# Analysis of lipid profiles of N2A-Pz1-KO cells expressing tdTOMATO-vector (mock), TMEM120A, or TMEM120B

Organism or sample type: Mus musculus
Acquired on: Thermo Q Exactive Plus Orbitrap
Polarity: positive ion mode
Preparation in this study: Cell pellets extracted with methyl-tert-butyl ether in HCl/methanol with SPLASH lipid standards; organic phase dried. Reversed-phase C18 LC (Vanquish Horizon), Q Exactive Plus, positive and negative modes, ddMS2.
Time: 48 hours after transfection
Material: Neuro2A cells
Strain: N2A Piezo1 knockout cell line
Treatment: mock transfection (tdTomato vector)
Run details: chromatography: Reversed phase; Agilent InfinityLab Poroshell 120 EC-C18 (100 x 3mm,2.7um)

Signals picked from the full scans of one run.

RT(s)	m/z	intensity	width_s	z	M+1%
788	884.6115	1.0e6	11	1	21
788	708.5424	1.3e7	11	-	-
790	706.5366	1.2e8	11	1	43
790	865.5781	3.5e6	12	1	45
790	729.5217	1.7e6	8	-	-
790	738.6447	1.0e7	10	1	45
790	766.5937	8.2e6	10	1	47
790	882.6047	6.2e6	12	1	52
790	756.5521	5.5e6	16	1	44
790	605.5492	5.4e6	15	-	-
790	834.5836	4.1e6	17	1	49
790	814.5577	2.5e6	16	1	47
790	744.5518	2.0e6	15	1	55
790	709.5455	2.0e6	10	1	15
790	742.5361	9.0e5	15	-	-
791	700.5713	1.2e6	11	1	52
791	636.4947	1.2e6	10	-	-
792	606.5525	2.2e6	14	-	-
793	791.5606	1.0e7	15	-	-
793	730.5927	1.3e6	12	1	29
794	738.5046	1.1e6	13	1	49
794	790.5573	2.2e7	14	-	-
794	729.5895	2.9e6	12	-	-
794	792.5634	2.8e6	14	1	19
796	720.9495	1.5e6	9	2	90
796	794.5884	4.8e6	21	1	49
796	735.5607	4.4e6	13	1	15
796	841.5764	1.4e6	15	1	29
796	743.5418	1.0e6	11	-	-
797	705.5902	1.0e6	11	-	-
797	716.5573	8.8e5	21	1	57
798	732.5524	2.3e8	13	1	44
798	754.5337	6.4e6	15	1	45
798	792.6089	4.5e6	14	1	50
798	840.5733	2.5e6	13	-	-
798	891.5937	2.1e6	12	1	55
798	696.6486	1.1e6	12	-	-
799	908.6202	4.9e6	12	1	56
799	631.5647	3.1e6	13	1	44
799	744.0444	8.0e5	12	1	26
799	717.5894	1.2e6	11	1	50
800	732.2696	1.6e7	14	1	29
800	749.2951	7.3e6	13	1	30
801	806.5672	5.4e6	15	1	54
801	733.9560	1.2e6	12	-	-
802	754.2505	2.1e6	13	1	31
803	816.5729	2.8e6	15	1	47
804	690.5055	3.6e6	12	1	43
804	734.4578	1.2e6	10	2	50
805	780.5496	4.5e6	14	1	43
806	714.5396	8.5e5	11	-	-
806	758.5674	1.1e8	15	1	48
806	782.5674	1.8e7	12	1	48
806	720.5528	4.8e6	15	1	45
806	832.5831	4.0e6	12	-	-
806	536.5027	1.2e6	12	-	-
807	764.5201	3.3e6	12	-	-
807	818.6249	1.7e6	12	1	55
807	776.5781	1.4e6	13	-	-
807	770.5675	8.5e5	20	-	-
808	766.5721	1.1e6	15	1	59
809	692.5574	3.1e7	11	1	42
809	716.5214	6.6e6	12	1	46
809	752.6056	2.8e6	10	-	-
809	833.5864	2.1e6	11	-	-
809	820.6042	1.1e6	16	1	51
810	753.6116	4.3e7	11	1	46
810	808.5832	2.0e7	11	1	51
810	746.5679	2.0e7	11	1	44
810	740.5209	7.5e6	10	1	48
810	765.5235	1.5e6	11	-	-
810	775.5931	1.3e6	12	-	-
810	742.5734	1.1e6	10	-	-
811	369.3507	2.6e6	11	1	30
811	842.5893	7.9e5	11	-	-
811	677.3334	7.3e5	9	1	32
812	790.5363	3.7e6	10	1	48
812	784.5831	3.1e7	11	1	49
812	836.5992	5.9e6	13	1	50
812	746.2843	8.4e5	9	1	38
813	731.6049	1.2e7	9	-	-
813	774.5893	1.2e6	10	-	-
813	862.6147	8.9e5	11	-	-
813	787.5925	7.4e5	10	-	-
813	711.5655	9.8e5	9	1	42
814	718.5733	7.0e7	10	1	45
814	766.5359	1.3e7	11	1	50
814	832.2619	9.6e6	7	1	31
814	849.2884	4.2e6	7	1	31
814	834.5993	3.5e6	11	1	53
814	660.3067	1.8e6	9	-	-
814	854.2439	1.4e6	6	1	32
814	309.3144	8.3e5	7	1	22
814	772.5829	1.0e7	10	1	43
814	732.6079	5.6e6	9	1	24
814	737.5773	2.6e6	7	-	-
814	740.5545	2.0e6	8	1	52
814	757.5535	1.9e6	6	-	-
814	788.5182	7.3e5	6	1	48
816	734.5679	1.2e8	10	1	44
816	794.6247	2.9e7	9	1	51
816	756.5500	4.0e6	6	-	-
816	816.6066	1.6e6	6	1	50
817	734.9649	1.6e6	7	2	97
817	818.5887	2.4e6	11	1	52
817	792.5879	2.0e6	10	1	52
818	676.5259	1.2e6	10	1	37
819	844.6041	1.1e6	15	-	-
819	769.5913	2.6e6	12	1	24
820	771.5734	2.0e6	7	2	104
821	757.6209	1.8e6	12	1	51
821	706.5728	1.6e6	11	-	-
821	760.5835	4.5e8	12	1	47
821	744.5890	1.9e7	16	1	49
821	768.5877	5.8e6	11	-	-
821	742.5374	2.6e6	20	-	-
822	820.6404	1.1e7	12	1	51
822	538.5185	6.8e6	11	1	39
822	520.5078	1.4e6	11	1	44
823	798.5980	1.3e6	16	1	49
824	861.7034	2.3e6	9	1	52
824	743.5407	1.3e6	18	-	-
824	530.4770	1.1e6	11	1	39
824	1194.8155	1.2e6	11	1	77
825	732.5890	3.9e6	12	1	45
825	847.6883	1.4e6	9	1	60
825	785.0831	9.0e5	9	-	-
825	818.6048	7.7e5	7	-	-
825	820.3572	8.2e6	11	1	38
825	727.5457	1.6e6	11	-	-
825	750.5430	1.3e6	13	-	-
826	760.3010	2.6e8	12	-	-
826	777.3263	1.1e8	12	1	32
826	794.6037	4.1e6	13	-	-
826	798.2548	7.2e5	13	-	-
827	812.6053	1.4e6	9	-	-
827	846.6559	1.8e6	14	-	-
828	761.3031	8.2e7	12	1	16
828	822.6194	1.5e6	15	-	-
828	805.3582	1.0e6	13	-	-
828	748.5848	2.8e6	13	1	47
828	610.1829	2.0e6	9	1	46
828	887.7186	9.8e5	12	1	54
828	932.2559	8.6e5	12	1	59
829	786.5984	2.1e8	13	1	49
829	789.6077	5.4e6	12	1	19
829	726.5421	3.9e6	11	-	-
829	847.6591	1.3e6	11	1	26
829	702.5423	1.1e6	19	-	-
829	419.3146	7.4e5	19	-	-
830	718.5371	1.4e7	13	1	44
830	810.5990	1.2e7	12	1	51
830	795.6071	2.2e6	14	-	-
830	782.2816	1.7e7	13	1	34
830	793.5550	4.6e6	12	1	24
830	771.6074	3.1e6	14	-	-
830	759.6087	7.5e5	12	-	-
832	792.5515	9.5e6	12	-	-
832	556.4926	1.1e6	12	1	42
832	720.5888	6.7e7	11	1	44
832	770.6043	5.8e6	15	-	-
833	744.5529	1.8e7	13	1	45
833	774.5989	1.2e7	11	1	49
833	836.6148	4.1e6	12	1	58
833	742.5713	1.7e6	10	1	47
833	758.6050	1.7e6	13	-	-
833	788.3307	1.3e6	11	1	40
833	790.5349	8.5e5	12	-	-
833	772.6099	7.9e5	10	-	-
834	768.5520	2.3e7	12	1	47
834	752.5579	2.5e6	13	1	53
834	537.5345	7.3e5	11	1	41
835	776.6050	1.5e6	11	1	25
837	860.2933	6.6e7	10	1	36
837	768.5858	5.3e6	10	1	49
837	883.2786	2.1e6	9	1	21
837	746.6046	2.0e8	11	1	46
837	877.3199	3.3e7	10	1	35
837	812.6147	1.3e7	15	1	50
837	794.5678	7.0e6	13	1	53
837	800.6142	5.4e6	11	1	45
837	480.3076	9.2e5	11	-	-
838	759.6360	6.1e6	11	1	45
838	882.2751	5.7e6	9	-	-
838	920.3508	2.5e6	10	1	40
838	728.5578	2.1e6	12	-	-
839	846.6201	1.9e6	17	1	58
839	765.6084	7.6e5	10	-	-
840	525.5345	5.4e6	9	1	32
840	762.5993	3.4e7	12	1	47
840	823.6595	4.4e6	12	-	-
842	772.6198	5.0e7	14	1	48
842	822.6561	8.9e6	11	-	-
842	704.5576	8.5e6	12	1	43
842	764.6051	4.3e6	12	-	-
842	824.6626	1.2e6	12	-	-
842	684.2016	1.0e6	8	-	-
842	820.6197	8.6e5	22	-	-
842	729.5613	9.1e5	13	-	-
843	796.6193	4.1e6	16	1	50
